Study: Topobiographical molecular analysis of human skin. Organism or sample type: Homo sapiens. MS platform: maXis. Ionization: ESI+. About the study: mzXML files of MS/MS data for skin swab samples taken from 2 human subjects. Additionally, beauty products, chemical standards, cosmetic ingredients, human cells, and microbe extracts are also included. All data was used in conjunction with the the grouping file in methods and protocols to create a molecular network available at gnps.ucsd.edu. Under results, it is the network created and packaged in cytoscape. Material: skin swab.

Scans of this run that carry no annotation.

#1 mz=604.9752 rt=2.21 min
112.0882:18% 145.0600:19% 163.0737:22% 167.0805:20% 193.0523:21% 208.0916:20% 251.1292:27% 257.1354:23% 263.0932:18% 266.0944:22% 272.1159:18% 280.1433:19% 337.1150:43% 365.1362:100% 411.1251:19% 422.2044:40% 453.7602:20% 487.9100:18% 494.2184:21% 497.6773:21% 512.2403:22% 547.2352:25% 549.0972:19% 557.0601:18% 584.7396:24% 599.2936:21% 602.9615:20% 603.1129:18%

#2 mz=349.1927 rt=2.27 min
104.0524:87% 121.0387:74% 151.0983:74% 158.0566:64% 166.0822:64% 176.1120:71% 181.0645:68% 188.1118:87% 193.0799:77% 206.0697:71% 224.0876:90% 229.1186:61% 239.0654:81% 261.0204:64% 265.1288:68% 276.0684:74% 277.1166:68% 279.2223:71% 293.1086:42% 311.1230:61% 312.0904:68% 315.1396:61% 318.2106:71% 330.0656:64% 330.1271:100% 331.0272:64% 347.1819:77%

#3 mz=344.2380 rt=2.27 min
105.0344:35% 106.0356:7% 107.0571:7% 110.0712:7% 111.0224:7% 129.9668:7% 133.0862:18% 141.0696:8% 162.0636:9% 163.0739:100% 164.0794:21% 165.0717:8% 170.1008:8% 177.1125:12% 181.0859:12% 183.0694:7% 187.1110:12% 199.0597:8% 211.0764:7% 212.0845:7% 216.1046:7% 219.0712:7% 267.2015:7% 268.0732:8% 283.1739:11% 309.1889:7% 327.2014:27% 328.2094:22%

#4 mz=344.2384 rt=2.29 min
89.0575:4% 91.0543:4% 96.0825:4% 105.0330:30% 106.0396:4% 116.0365:4% 129.0663:4% 133.0654:4% 133.0872:29% 134.0929:5% 163.0741:100% 164.0798:20% 166.0566:4% 166.0874:4% 177.1128:11% 181.0514:10% 183.0981:4% 189.1303:4% 209.0707:4% 212.0278:4% 215.1034:4% 221.1351:11% 223.1332:4% 293.1086:4% 314.1521:4% 327.2017:64% 328.2011:11% 329.2087:5%

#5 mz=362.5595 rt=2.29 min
99.0577:9% 105.0330:25% 106.0412:11% 110.0712:13% 120.0805:10% 123.0904:9% 129.1044:12% 143.1184:11% 163.0754:100% 164.0784:21% 172.1138:11% 186.1291:10% 196.9810:12% 202.0754:10% 206.0031:9% 232.0775:17% 240.1395:9% 243.1295:10% 272.0889:10% 280.1338:9% 290.1953:10% 305.6924:11% 310.0706:10% 327.2065:11% 337.1141:9% 343.1545:26% 344.1769:11% 360.0970:9%

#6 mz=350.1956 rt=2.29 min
102.0563:79% 112.0955:89% 113.0004:100% 157.0983:68% 171.9887:96% 179.0183:86% 181.1956:79% 183.1546:71% 193.1048:82% 209.1311:82% 227.0678:68% 229.0524:82% 233.0780:86% 251.0725:89% 266.0555:68% 285.0733:79% 305.9496:68% 309.1330:89% 318.0937:79% 331.2190:68% 331.7040:93% 333.1867:71%

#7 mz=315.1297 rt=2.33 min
95.0679:6% 105.0331:32% 106.0413:5% 109.1013:7% 123.0441:6% 123.0794:7% 130.0575:7% 144.0751:5% 149.0595:100% 150.0632:9% 162.8949:6% 188.0737:7% 198.1268:8% 226.1071:5% 243.9442:6% 245.1474:5% 253.1561:5% 255.0292:7% 271.0995:6% 279.0629:5% 280.1700:5% 293.8580:6% 299.1370:6% 299.1989:5% 313.1703:6% 313.2061:6%

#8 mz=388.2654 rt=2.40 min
95.0862:8% 103.0529:8% 105.0710:9% 109.1055:9% 123.0804:8% 133.0855:26% 134.0880:9% 147.1195:9% 149.0933:12% 177.1133:24% 179.1504:10% 189.0510:10% 189.1228:14% 197.1876:9% 207.1119:9% 207.1364:32% 258.0800:10% 265.1645:10% 270.1313:10% 283.1735:16% 310.1091:10% 310.1862:9% 327.2051:16% 371.2276:100% 371.2863:9% 372.2282:22% 373.2325:13% 377.2134:9%

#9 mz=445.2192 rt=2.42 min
123.0793:7% 125.0681:7% 128.0685:7% 131.0830:11% 135.0752:7% 159.0957:19% 159.1157:7% 171.1136:7% 173.0986:7% 177.1134:7% 187.1014:8% 200.1131:7% 205.0995:7% 211.1110:8% 217.1180:11% 229.1276:10% 233.0841:7% 265.1425:100% 266.1468:27% 267.1411:7% 281.1458:7% 293.0064:8% 320.1003:7% 324.1110:8% 327.0816:8% 342.2478:7% 409.1078:7% 443.2923:7%

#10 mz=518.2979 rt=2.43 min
114.0935:54% 129.1038:67% 147.0447:56% 183.0712:60% 192.0811:58% 211.1312:54% 217.0834:56% 231.1709:54% 253.0889:100% 261.1181:81% 267.1657:56% 277.1066:54% 284.0905:58% 285.1471:58% 310.1300:56% 344.1927:70% 345.0762:56% 359.1957:67% 421.6530:54% 456.8528:54% 470.2596:65% 489.4966:54% 498.4837:58% 503.2682:54% 503.3195:81% 512.3138:72% 512.6154:67% 512.9531:60%

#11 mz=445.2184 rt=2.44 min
105.0694:13% 111.0427:9% 127.0347:6% 128.0541:5% 133.1090:6% 146.0723:6% 147.0803:7% 165.0896:5% 171.1189:5% 173.0593:5% 188.1254:5% 193.0846:10% 199.1096:12% 207.0803:5% 211.1110:6% 216.1353:6% 217.1254:9% 220.0522:5% 229.1199:8% 231.0729:6% 239.0900:5% 247.1313:13% 264.9313:5% 265.1431:100% 266.1502:10% 292.1222:6% 365.1475:6% 443.2606:6%

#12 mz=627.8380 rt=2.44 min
151.0423:25% 195.0797:23% 240.1302:24% 242.1710:23% 272.1217:28% 283.1510:100% 313.1591:56% 324.1540:34% 326.1222:24% 355.6849:26% 365.1391:24% 366.1339:33% 367.2173:28% 368.1895:24% 377.1824:25% 399.0881:25% 411.7038:25% 437.7548:25% 447.7300:24% 457.1418:28% 464.9242:28% 496.5999:24% 507.7428:24% 520.5823:27% 586.0334:28% 600.5812:26% 613.2279:24% 623.2286:24%

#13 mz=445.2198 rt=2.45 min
105.0704:2% 111.0447:3% 119.0856:2% 120.0782:3% 131.0825:5% 145.0480:2% 145.1030:3% 147.0847:3% 159.1168:3% 167.1092:2% 168.0920:3% 173.1335:2% 183.1185:3% 187.1066:3% 189.0916:3% 199.1113:3% 200.1123:2% 211.1094:4% 217.1192:5% 218.1276:2% 235.1270:3% 247.1325:22% 248.1345:2% 264.7566:2% 265.1431:100% 266.1470:18% 267.1484:2% 443.1800:2%

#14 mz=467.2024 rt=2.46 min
104.1092:48% 109.0639:43% 125.0681:34% 151.0375:38% 157.0584:36% 166.0771:34% 168.0636:34% 169.0290:34% 180.0333:36% 184.0733:34% 189.1057:38% 198.0904:36% 210.0896:34% 214.1261:45% 217.1127:34% 253.0896:41% 265.1482:41% 267.1463:39% 283.1463:100% 346.0950:64% 365.1324:45% 376.2138:38% 407.2360:38% 422.2207:36% 447.2445:45% 450.9776:45% 460.2760:54% 463.9345:54%

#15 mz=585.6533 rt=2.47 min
110.0680:100% 129.1014:74% 159.1108:84% 167.0702:47% 181.0699:55% 186.1209:69% 187.1069:84% 193.1103:47% 199.0738:63% 203.0633:86% 219.1030:84% 237.1338:69% 263.1609:49% 283.0694:53% 311.1429:53% 337.1059:100% 365.1353:63% 413.2592:63% 431.7026:49% 439.2204:47% 480.2177:51% 504.2769:53% 510.5649:49% 539.8281:53% 552.5270:49% 560.9760:53% 570.7947:49% 583.9851:61%

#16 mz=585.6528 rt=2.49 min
110.0713:68% 147.0399:68% 181.0538:100% 208.1031:68% 232.0260:65% 234.0869:62% 234.1539:71% 269.1356:68% 271.1101:94% 282.1436:65% 302.2157:79% 314.1860:68% 343.2025:68% 351.1375:82% 414.7169:71% 415.6527:82% 427.3019:68% 458.2607:76% 472.7336:82% 501.6684:68% 503.8082:71% 527.2860:68% 531.1830:74% 536.2585:68% 543.0341:68% 550.9904:74% 556.7130:68% 582.3622:65%

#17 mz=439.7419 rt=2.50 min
110.0692:9% 130.0825:10% 140.1431:10% 155.0739:10% 160.1080:9% 168.0276:10% 183.0712:10% 195.1158:10% 225.1121:9% 242.1154:10% 249.0792:9% 330.1850:11% 338.0895:9% 338.8943:12% 356.2402:11% 364.0884:9% 409.2045:17% 419.1949:9% 422.6949:10% 424.2332:12% 430.7187:13% 430.7421:14% 430.9676:12% 434.9639:11% 435.4741:13% 437.2372:100% 438.0295:10% 438.2389:51%

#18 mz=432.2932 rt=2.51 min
129.1024:7% 132.0696:8% 133.0873:34% 175.0959:11% 177.1114:34% 215.1339:7% 221.1409:17% 222.1413:11% 257.0938:7% 259.0646:8% 265.1712:7% 281.1024:7% 283.1796:14% 295.1954:8% 304.0883:9% 309.1863:14% 310.2000:7% 327.2048:9% 339.0771:6% 350.0751:7% 366.2234:6% 371.2286:13% 397.2393:9% 399.3900:6% 412.1496:7% 415.2547:100% 416.2557:37% 417.2648:9%

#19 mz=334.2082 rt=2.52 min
105.0332:11% 124.0495:6% 125.1014:7% 147.0747:10% 149.0596:100% 150.0129:6% 150.0636:23% 160.1336:61% 161.1367:6% 172.1294:6% 173.1290:12% 174.1298:7% 175.0723:18% 176.0724:6% 219.1682:7% 226.0920:7% 228.0064:6% 247.1124:7% 247.1665:27% 264.1293:7% 273.1755:6% 276.0815:6% 298.2023:10% 300.1797:6% 301.2244:7% 316.1917:11% 331.2225:7% 334.2131:11%

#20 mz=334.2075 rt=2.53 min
95.0872:5% 105.0323:27% 127.0727:6% 138.9359:7% 149.0594:100% 150.0639:19% 151.0667:6% 160.1323:19% 161.1329:13% 164.9133:5% 166.0796:5% 173.1281:8% 175.0699:8% 175.9668:6% 177.0578:6% 202.1280:5% 205.1564:6% 221.1300:5% 227.1036:7% 229.1536:8% 235.0064:6% 239.0714:8% 247.1671:14% 270.1213:6% 280.1765:8% 289.0853:5% 317.3032:5% 331.0705:5%

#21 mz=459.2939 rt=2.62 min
116.0728:7% 131.0684:12% 133.0861:100% 147.0519:8% 149.0550:7% 163.0750:7% 177.1111:61% 179.1300:7% 183.1007:7% 209.1023:7% 221.1380:19% 239.1525:7% 248.1229:7% 265.1697:15% 282.0967:7% 303.0906:8% 309.1910:11% 327.1990:12% 331.1139:7% 332.0951:7% 335.1019:9% 364.1299:9% 370.1682:7% 371.2305:10% 381.2049:9% 391.1051:8% 415.2526:10% 416.2567:7%

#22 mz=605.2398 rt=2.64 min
112.0849:46% 128.0271:44% 167.0959:52% 181.0886:44% 193.0909:46% 205.0938:48% 230.1249:50% 233.0871:48% 251.1183:79% 265.1093:85% 265.1404:46% 267.1568:69% 274.0767:46% 285.0666:46% 285.1035:46% 318.1184:52% 363.1405:48% 365.1323:100% 383.9895:52% 436.1656:46% 514.5754:56% 517.7827:65% 529.2829:48% 565.1511:46% 569.4985:50% 591.3603:81% 592.3673:63% 603.2037:96%

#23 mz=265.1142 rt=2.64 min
103.0572:4% 115.0531:7% 116.0602:10% 121.1054:4% 130.0484:5% 133.0663:4% 141.0707:5% 144.0542:8% 151.0766:4% 154.0381:4% 155.0602:5% 157.0672:5% 159.0763:12% 159.1233:4% 166.0797:4% 167.0728:5% 169.0678:5% 172.9234:4% 195.1380:4% 199.0850:8% 205.0852:7% 207.0990:9% 219.0996:4% 237.0377:4% 242.0597:4% 249.1128:100% 250.1143:9% 263.2028:4%

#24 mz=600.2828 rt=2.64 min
115.0583:8% 123.0066:6% 143.0531:7% 146.0122:6% 153.0551:6% 160.0878:6% 181.0538:6% 189.0893:9% 203.0744:8% 205.0865:11% 217.0851:11% 218.0948:11% 231.1004:17% 233.0778:8% 235.0990:14% 247.1437:6% 249.1118:100% 250.1152:50% 251.1290:11% 267.1218:62% 268.1279:24% 283.1503:9% 337.1042:6% 338.1129:10% 401.1546:8% 422.2003:6% 424.1226:7% 522.7621:6%

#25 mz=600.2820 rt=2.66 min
117.0710:6% 118.0692:6% 159.0802:19% 161.0996:6% 187.0729:7% 189.0920:6% 203.0800:6% 205.0855:8% 231.1025:10% 240.0716:7% 249.1120:100% 250.1149:20% 251.1258:13% 261.1050:6% 263.0834:9% 265.1078:6% 267.1238:75% 268.1255:11% 283.1554:13% 338.1039:10% 365.1319:8% 366.1454:6% 383.1457:8% 401.1573:11% 405.1852:8% 419.1639:7% 492.1747:6% 552.3351:6%

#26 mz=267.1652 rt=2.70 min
99.0478:14% 109.1024:14% 115.0725:14% 116.0600:13% 122.0558:14% 125.0570:13% 145.0613:17% 159.0781:15% 162.0990:14% 167.0882:17% 173.0596:14% 179.0289:14% 187.1178:32% 191.1026:21% 193.1199:14% 200.1074:19% 205.0876:35% 217.0847:22% 221.1241:14% 222.0860:14% 229.2209:14% 247.0231:17% 247.1499:14% 249.1141:22% 249.1457:40% 250.1489:22% 265.1057:44% 265.1403:100%

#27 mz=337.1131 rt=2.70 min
78.9114:58% 110.9909:58% 132.8774:47% 136.9301:53% 137.0232:44% 137.0697:47% 139.0461:53% 144.0798:70% 149.0987:44% 181.1555:47% 194.1210:58% 194.9770:44% 195.1158:56% 199.1607:47% 207.1032:44% 209.0592:47% 229.0524:44% 257.1417:47% 266.1755:53% 267.1170:53% 300.1660:53% 304.9523:53% 305.1364:47% 316.1145:60% 317.0661:74% 317.1296:42% 335.0749:42% 335.1615:100%

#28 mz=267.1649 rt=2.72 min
95.0873:46% 107.0509:37% 109.1055:31% 134.0558:29% 145.0677:27% 149.0963:26% 151.1157:26% 155.0837:26% 157.0609:27% 158.0567:31% 160.0476:32% 167.0676:27% 170.0620:27% 181.0923:26% 187.0824:27% 188.9226:30% 190.0666:45% 191.1756:36% 195.0492:32% 213.1265:36% 217.0747:29% 223.0709:27% 223.1042:33% 247.1316:32% 249.1072:36% 249.1534:37% 250.1133:100% 265.1412:63%

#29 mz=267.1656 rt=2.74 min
103.0490:14% 109.0723:18% 109.1035:16% 115.0584:16% 123.0375:13% 131.0822:17% 137.0629:15% 139.0345:14% 145.1032:15% 153.0184:18% 158.0468:15% 167.1054:16% 173.0551:14% 190.0637:16% 194.0537:14% 201.0030:15% 204.0755:15% 205.0874:14% 207.1120:16% 218.0103:16% 224.1324:16% 226.0743:15% 249.1148:23% 249.1448:14% 252.1608:14% 254.0713:16% 265.1041:29% 265.1417:100%

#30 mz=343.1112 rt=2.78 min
91.0500:7% 105.0337:60% 107.0514:7% 107.0860:6% 110.0337:6% 111.0434:7% 111.0811:9% 122.0372:7% 147.0400:7% 153.0552:8% 155.0722:7% 163.0755:92% 164.0785:14% 181.0497:100% 182.0503:18% 185.1139:11% 199.0570:17% 213.1602:11% 219.0843:10% 234.0961:6% 264.1166:7% 269.1226:7% 269.1487:7% 285.0768:7% 325.0934:28% 340.1107:7% 341.1588:8% 341.2492:7%

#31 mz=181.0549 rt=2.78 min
89.0576:21% 101.0936:22% 102.1005:20% 105.0710:22% 107.0693:100% 108.0203:17% 110.0365:44% 115.0555:22% 119.0484:36% 119.0890:18% 123.0088:27% 123.0485:18% 123.0823:19% 125.0615:18% 127.0549:23% 141.9330:22% 145.1235:20% 146.9725:19% 147.0446:67% 151.0693:19% 153.0534:37% 161.0352:23% 161.0630:37% 162.0617:21% 163.1336:100% 168.0637:19% 171.0647:18% 179.0700:50%

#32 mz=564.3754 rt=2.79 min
110.0691:5% 133.0859:14% 156.0558:5% 175.0946:5% 177.1120:11% 221.1366:12% 223.1332:6% 251.1292:5% 261.1585:5% 283.1679:6% 290.1648:6% 321.1291:8% 327.2014:11% 342.1264:6% 353.2070:6% 364.1680:6% 365.1333:6% 415.2482:7% 441.2594:5% 459.2799:8% 503.3121:5% 505.1343:5% 514.2643:5% 524.8781:5% 547.3289:100% 548.3354:31% 549.3368:11% 555.5453:6%

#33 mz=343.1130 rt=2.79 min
99.0933:4% 105.0326:21% 134.0212:4% 137.0601:4% 138.0298:4% 140.0470:4% 149.0963:4% 153.0491:6% 155.0687:6% 163.0747:56% 164.0743:13% 165.0550:4% 171.0656:4% 175.0713:5% 181.0493:100% 182.0517:11% 183.0533:6% 185.1133:6% 191.0326:5% 199.0584:4% 225.1120:5% 237.1632:4% 253.0643:4% 261.0525:4% 293.1799:5% 325.0947:17% 341.2018:6% 341.2591:4%

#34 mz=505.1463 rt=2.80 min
136.0739:31% 137.0950:37% 145.0648:37% 149.1303:31% 157.0160:34% 165.0564:35% 166.1027:31% 179.0688:34% 191.1481:43% 209.1552:51% 211.1705:31% 220.0198:34% 225.1185:55% 237.1203:34% 267.1497:100% 281.1357:34% 287.0169:34% 288.1430:34% 305.1503:43% 319.1335:37% 336.0891:37% 344.9271:43% 365.1020:35% 373.1619:34% 490.7731:35% 502.1161:55% 502.3097:38% 503.3083:32%

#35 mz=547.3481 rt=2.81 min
133.0865:100% 134.0857:8% 140.0725:8% 143.1197:9% 146.0650:8% 177.1114:50% 185.1136:14% 213.0393:13% 221.1378:30% 247.9288:8% 265.1652:8% 267.1586:11% 285.1293:9% 309.1876:13% 327.2002:13% 337.1056:10% 353.2212:23% 365.1377:11% 413.1634:9% 415.0893:8% 415.2618:10% 459.2721:11% 485.2950:15% 503.3056:9% 516.9233:10% 520.2557:9% 527.0002:11% 530.1660:8%

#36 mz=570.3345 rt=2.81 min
93.0432:66% 153.0527:69% 163.0725:63% 189.0275:69% 190.9941:66% 219.1104:66% 242.1215:63% 253.0358:63% 259.1126:77% 268.1513:74% 287.1954:69% 309.1399:91% 310.1195:60% 314.1203:63% 325.1678:63% 327.1499:77% 353.0982:63% 361.1596:100% 387.0579:69% 388.1551:66% 397.1522:60% 468.6528:63% 476.0115:63% 510.7444:69% 541.5986:69% 552.5361:63% 567.1840:71% 567.2705:63%

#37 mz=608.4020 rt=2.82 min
93.0432:9% 129.1018:9% 133.0840:9% 155.0713:8% 169.1350:8% 176.0961:8% 219.0858:10% 261.9656:11% 265.0996:8% 266.1365:9% 267.1562:100% 268.1658:8% 285.1068:8% 286.1552:8% 323.1775:9% 324.9993:8% 365.1350:26% 426.2543:10% 435.1255:8% 493.5651:9% 543.1035:9% 567.5499:9% 574.5532:9% 585.0808:11% 591.3575:31% 592.3701:9% 593.3573:9% 605.2129:11%

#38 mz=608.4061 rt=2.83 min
133.0856:16% 136.0707:9% 146.0603:8% 175.1003:9% 177.1139:21% 183.1250:10% 187.0716:8% 194.0730:9% 200.1019:8% 221.1380:15% 265.1612:14% 267.1568:100% 268.1568:24% 269.1558:8% 280.1267:8% 283.1698:8% 337.0974:8% 347.7059:11% 365.1348:36% 366.1316:12% 367.1336:8% 385.1203:9% 397.2408:9% 425.1264:8% 448.1238:8% 591.3570:67% 592.3562:12% 597.7928:9%

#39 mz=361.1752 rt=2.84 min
99.0439:8% 102.0663:7% 105.0324:43% 105.0836:9% 107.0468:7% 121.0597:7% 128.0631:7% 132.0514:7% 133.0884:10% 137.0666:10% 144.0751:7% 148.9701:8% 153.0749:7% 163.0760:100% 164.0782:16% 168.1152:7% 175.1503:7% 181.0538:7% 181.0851:12% 182.1041:7% 199.1766:8% 240.0933:7% 267.1073:8% 290.1852:8% 313.1381:7% 317.1411:12% 333.1323:7% 359.1692:12%

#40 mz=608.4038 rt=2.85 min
117.0667:6% 132.0788:7% 133.0851:15% 177.1120:10% 181.0447:6% 265.1657:11% 267.1565:100% 268.1593:11% 269.1640:6% 332.9653:7% 337.1092:7% 353.2160:7% 365.1375:25% 366.1367:10% 425.0894:6% 440.1542:6% 477.1835:6% 496.7639:7% 546.6213:6% 547.3328:7% 566.8208:6% 581.6857:6% 591.3591:35% 592.3622:23% 593.3516:6% 593.5466:6% 601.9464:6% 605.5175:7%

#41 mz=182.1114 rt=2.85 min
95.0504:2% 97.9691:4% 99.0815:2% 101.0984:3% 107.0708:12% 108.0728:2% 121.1022:2% 121.9680:2% 122.0360:2% 125.0636:2% 138.0304:2% 141.9561:3% 146.0242:3% 146.1252:3% 148.0421:2% 157.0484:3% 159.9689:4% 160.9796:2% 162.0231:2% 162.9964:2% 163.0243:2% 163.0751:2% 163.1327:100% 164.1369:13% 165.0691:2% 169.0678:2% 180.0735:3% 180.1107:2%

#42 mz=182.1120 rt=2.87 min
89.0622:2% 91.0556:3% 95.0116:3% 97.9705:4% 101.0965:2% 107.0707:11% 108.0742:2% 123.0859:3% 124.0850:2% 131.0047:2% 141.1263:2% 141.9587:3% 142.1271:2% 149.0404:2% 156.1005:2% 160.0575:3% 163.1331:100% 163.1791:2% 164.1369:11% 165.1392:2% 167.1101:3% 171.0668:2% 180.0746:3%

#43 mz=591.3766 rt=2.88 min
131.0704:9% 133.0849:85% 134.0906:16% 135.0821:9% 137.0567:11% 177.1120:100% 178.1169:17% 219.1259:33% 221.1370:63% 239.1453:10% 251.1701:10% 265.1631:26% 277.1562:9% 309.1892:24% 310.1975:12% 311.2059:11% 327.2015:20% 353.2166:11% 365.1371:17% 397.2484:21% 431.2027:10% 451.1675:9% 485.2433:10% 485.3003:10% 503.3022:10% 512.1653:10% 541.2932:10% 548.3365:11%

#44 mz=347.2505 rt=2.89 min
122.0361:4% 133.0653:3% 137.0600:14% 163.0763:3% 164.0769:4% 185.1147:100% 186.1186:11% 187.1186:2% 283.0526:3%

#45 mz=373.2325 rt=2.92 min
115.0534:10% 117.1034:10% 119.0849:13% 129.0667:10% 133.0998:16% 137.0959:31% 140.9989:11% 149.1377:10% 151.1045:11% 163.1412:10% 171.0488:10% 183.0982:12% 185.1155:34% 191.1427:28% 193.1589:31% 194.1627:11% 195.0909:10% 197.0899:11% 207.1158:10% 209.1534:42% 210.1099:12% 211.1692:100% 212.1749:13% 263.0814:20% 283.0829:11% 284.1376:10% 344.1302:10% 354.2018:10%

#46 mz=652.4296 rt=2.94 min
110.0709:6% 133.0858:18% 175.0951:7% 177.1110:10% 180.1215:9% 181.0496:7% 221.1348:10% 238.1381:7% 271.0963:7% 285.1284:10% 307.1572:7% 309.1703:7% 311.1992:8% 337.1045:67% 337.1890:6% 338.1058:20% 354.2206:6% 367.2150:7% 393.1845:11% 394.1935:9% 395.2434:6% 554.2241:6% 586.6791:8% 617.5540:7% 635.3802:100% 636.3870:33% 637.3929:10% 650.2047:7%

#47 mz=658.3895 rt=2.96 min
120.0804:52% 153.0896:50% 155.0863:50% 158.1167:50% 174.0338:57% 176.9759:52% 181.0555:100% 191.0382:50% 213.1178:52% 214.0564:55% 221.0976:52% 227.0589:57% 245.0740:55% 263.0933:55% 297.1151:59% 301.1272:57% 324.1506:50% 365.1324:55% 372.1373:70% 395.0473:50% 397.2237:64% 471.2300:59% 481.6677:55% 499.1645:52% 577.2971:55% 580.8568:52% 597.3701:55% 613.5877:57%

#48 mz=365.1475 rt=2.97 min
137.0582:35% 146.0953:40% 148.0736:46% 163.0786:35% 168.0740:35% 169.0834:38% 191.0630:35% 215.0961:33% 218.0572:33% 218.1277:35% 236.1393:100% 243.0987:100% 243.1747:35% 249.1451:37% 270.1575:33% 284.1242:33% 289.1667:40% 305.1261:40% 309.2240:38% 327.2411:43% 329.2247:37% 337.1800:37% 346.1765:33% 349.2091:38% 362.1865:37% 362.6900:48% 363.1918:78% 363.3188:35%

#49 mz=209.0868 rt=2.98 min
91.0552:21% 99.0427:13% 107.0478:12% 121.0645:19% 123.0439:11% 130.0416:8% 131.0498:11% 132.0376:7% 134.0365:12% 134.1087:7% 141.0059:8% 145.0312:9% 146.0387:10% 147.0459:14% 147.0800:12% 149.0594:30% 149.1336:8% 151.1115:8% 153.0519:18% 173.0515:8% 175.0292:9% 177.0546:100% 178.0585:9% 181.0494:8% 181.0835:18% 191.0687:55% 192.0771:8% 194.0583:11%

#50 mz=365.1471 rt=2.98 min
102.0683:41% 129.0663:34% 134.0880:47% 151.9919:33% 161.0578:34% 163.0751:33% 175.0476:36% 185.1079:38% 212.9610:36% 215.0231:34% 218.1344:34% 236.1401:100% 243.0959:55% 248.0698:38% 249.0728:36% 286.0745:34% 300.1109:38% 307.1436:33% 307.1889:33% 310.1581:33% 322.0776:33% 337.0411:34% 340.1435:39% 343.0465:42% 346.1393:36% 347.2092:34% 362.6859:36% 363.1796:50%

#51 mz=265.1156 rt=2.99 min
115.0532:26% 117.0707:15% 128.0592:9% 130.0507:7% 131.0502:11% 145.0640:19% 147.0438:15% 156.0546:11% 160.0752:6% 167.1056:6% 173.0592:73% 174.0636:9% 183.0766:7% 187.0751:8% 189.1243:6% 190.0617:45% 191.1105:7% 193.1075:8% 200.0484:6% 203.0690:9% 205.0853:100% 206.0895:28% 209.1177:24% 217.0855:40% 231.1392:12% 235.0957:8% 249.1479:14% 263.1246:18%
